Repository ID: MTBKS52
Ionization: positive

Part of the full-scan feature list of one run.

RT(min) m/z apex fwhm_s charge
15.65 601.549 1.5e1 4 -
15.66 928.272 1.9e1 10 -
15.66 518.485 1.5e1 10 -
15.66 156.995 1.3e1 5 -
15.66 112.120 1.3e1 5 -
15.66 702.556 9.1e0 8 -
15.67 569.601 2.2e1 3 -
15.67 586.542 2.2e1 5 -
15.67 527.547 1.6e1 5 -
15.67 182.201 1.4e1 4 -
15.67 667.696 1.1e1 7 -
15.67 443.345 9.1e0 4 -
15.68 498.512 2.0e1 4 -
15.68 124.088 8.1e0 4 -
15.69 678.694 2.7e1 5 -
15.69 513.525 1.3e1 4 -
15.69 648.654 3.7e1 16 -
15.69 692.679 2.6e1 5 -
15.69 700.666 2.2e1 6 -
15.69 138.988 2.1e1 8 -
15.69 285.918 7.1e0 4 -
15.70 565.559 3.5e1 11 -
15.70 511.520 1.9e1 7 -
15.71 588.560 3.5e1 7 -
15.71 759.521 2.2e1 4 -
15.71 670.635 1.7e1 9 -
15.71 495.496 1.6e1 4 -
15.71 657.610 1.5e1 6 -
15.71 391.303 1.2e1 8 -
15.71 746.768 1.0e1 4 -
15.71 100.967 1.0e1 3 -
15.71 716.208 9.1e0 2 -
15.72 634.644 4.2e1 14 -
15.72 650.675 3.4e1 4 -
15.72 674.665 2.8e1 16 -
15.72 138.980 2.1e1 4 -
15.72 575.540 1.9e1 3 -
15.72 698.685 1.2e1 3 -
15.72 559.512 1.0e1 6 -
15.73 582.601 3.5e1 9 -
15.73 644.628 3.2e1 8 -
15.73 638.661 3.2e1 9 -
15.73 313.917 1.3e1 5 -
15.73 102.513 7.1e0 6 -
15.74 662.670 3.8e1 12 -
15.74 603.582 2.8e1 8 -
15.74 635.639 2.1e1 3 -
15.74 686.660 1.5e1 3 -
15.74 147.944 9.9e0 7 -
15.75 602.577 3.8e1 8 -
15.75 496.489 3.2e1 4 -
15.75 573.519 1.5e1 4 -
15.75 643.612 1.5e1 6 -
15.75 101.967 7.1e0 4 -
15.75 527.426 5.1e0 5 -
15.75 548.529 3.9e1 6 -
15.75 611.652 2.3e1 3 -
15.75 927.247 2.0e1 5 -
15.75 300.905 8.1e0 7 -
15.76 632.622 4.0e1 18 -
15.76 520.500 3.2e1 6 -
15.76 589.560 3.0e1 8 -
15.76 560.529 3.0e1 3 -
15.76 482.462 2.4e1 8 -
15.76 569.602 2.0e1 3 -
15.76 535.515 1.9e1 3 -
15.76 273.170 1.8e1 4 -
15.76 117.964 9.1e0 7 -
15.77 616.593 4.1e1 20 -
15.77 145.963 3.0e1 4 -
15.77 595.605 2.9e1 5 -
15.77 656.619 1.9e1 5 -
15.77 224.988 8.1e0 5 -
15.77 101.968 8.1e0 3 -
15.78 245.891 2.9e1 6 -
15.78 693.706 1.5e1 4 -
15.78 114.018 1.3e1 6 -
15.78 486.491 1.1e1 5 -
15.78 683.618 1.0e1 4 -
15.78 112.974 8.4e0 7 -
15.78 100.959 8.1e0 4 -
15.79 637.656 3.4e1 6 -
15.79 574.537 3.0e1 6 -
15.79 101.511 2.2e1 8 -
15.79 136.030 1.5e1 16 -
15.79 470.488 1.3e1 3 -
15.80 636.637 4.2e1 5 -
15.80 647.631 2.8e1 5 -
15.80 654.631 2.5e1 3 -
15.80 102.133 2.0e1 12 -
15.80 527.557 1.3e1 3 -
15.80 512.535 2.7e1 4 -
15.80 715.209 2.0e1 6 -
15.80 679.668 2.0e1 5 -
15.80 472.483 1.2e1 5 -
15.80 113.965 9.1e0 5 -
15.81 660.661 3.5e1 11 -
15.81 532.502 2.4e1 3 -
15.81 561.519 1.7e1 6 -
15.81 712.705 1.3e1 4 -
15.81 671.631 1.1e1 7 -
15.81 114.020 1.1e1 4 -
15.82 186.989 3.0e1 4 -
15.82 541.560 2.7e1 10 -
15.82 110.022 2.2e1 16 -
15.82 684.649 2.2e1 7 -
15.82 182.196 1.9e1 9 -
15.82 559.521 1.9e1 3 -
15.82 708.726 1.8e1 3 -
15.82 286.917 1.3e1 5 -
15.82 313.922 1.2e1 7 -
15.83 575.538 1.7e1 5 -
15.83 494.815 1.3e1 6 -
15.83 675.697 1.2e1 5 -
15.83 521.506 1.2e1 8 -
15.83 109.523 8.1e0 6 -
15.84 574.550 3.1e1 10 -
15.84 692.722 2.2e1 4 -
15.84 647.650 2.1e1 4 -
15.84 101.011 1.6e1 6 -
15.85 650.663 3.8e1 3 -
15.85 146.988 3.5e1 17 -
15.85 453.793 2.1e1 5 -
15.85 718.736 1.9e1 5 -
15.85 171.158 1.4e1 4 -
15.86 646.636 3.7e1 3 -
15.86 565.565 3.4e1 3 -
15.86 512.529 3.3e1 2 -
15.86 629.590 2.1e1 6 -
15.86 673.650 1.6e1 4 -
15.86 487.384 1.3e1 4 -
15.86 510.523 3.6e1 3 -
15.86 607.605 3.6e1 4 -
15.86 548.534 3.5e1 10 -
15.86 674.670 3.0e1 4 -
15.86 635.646 3.0e1 4 -
15.86 715.195 2.0e1 4 -
15.86 617.590 1.9e1 4 -
15.86 384.357 1.8e1 4 -
15.86 527.520 1.4e1 4 -
15.86 385.237 9.1e0 3 -
15.86 493.452 6.1e0 3 -
15.87 141.991 3.5e1 4 -
15.87 572.531 2.7e1 9 -
15.87 145.967 2.5e1 3 -
15.87 764.729 5.1e0 4 -
15.88 536.537 4.3e1 11 -
15.88 560.524 3.6e1 3 -
15.88 551.547 2.7e1 10 -
15.88 549.527 1.9e1 4 -
15.88 637.667 1.8e1 4 -
15.88 495.481 1.1e1 5 -
15.89 634.631 4.3e1 3 -
15.89 646.645 3.9e1 14 -
15.89 633.625 2.8e1 4 -
15.89 113.021 2.8e1 9 -
15.89 654.608 2.4e1 5 -
15.89 115.968 2.0e1 6 -
15.89 615.573 1.6e1 9 -
15.89 136.027 1.2e1 6 -
15.89 124.094 9.1e0 4 -
15.90 579.574 3.4e1 14 -
15.90 563.548 3.0e1 12 -
15.90 581.592 3.0e1 5 -
15.90 666.711 2.9e1 3 -
15.90 527.544 1.5e1 7 -
15.90 113.969 1.2e1 4 -
15.91 662.656 3.8e1 4 -
15.91 115.971 2.0e1 5 -
15.91 215.143 1.4e1 3 -
15.91 453.784 1.3e1 3 -
15.91 764.460 8.1e0 6 -
15.91 149.034 7.6e0 3 -
15.91 454.465 6.7e0 4 -
15.91 562.548 4.2e1 6 -
15.91 609.621 3.2e1 6 -
15.91 186.991 2.6e1 8 -
15.91 470.481 1.8e1 3 -
15.91 484.503 1.7e1 4 -
15.91 679.705 1.6e1 6 -
15.91 100.963 1.1e1 6 -
15.91 147.950 7.1e0 5 -
15.92 591.576 2.9e1 10 -
15.92 702.692 1.6e1 3 -
15.93 596.628 3.8e1 6 -
15.93 715.207 2.5e1 4 -
15.93 521.506 2.1e1 3 -
15.93 642.605 2.1e1 4 -
15.93 518.473 1.3e1 2 -
15.93 114.023 9.5e0 7 -
15.94 593.590 4.0e1 5 -
15.94 623.649 3.0e1 12 -
15.94 145.962 2.8e1 17 -
15.94 688.684 2.5e1 3 -
15.94 535.507 2.2e1 5 -
15.94 482.480 2.2e1 6 -
15.94 556.579 2.1e1 5 -
15.94 101.015 1.9e1 7 -
15.95 648.664 4.4e1 5 -
15.95 674.664 2.5e1 5 -
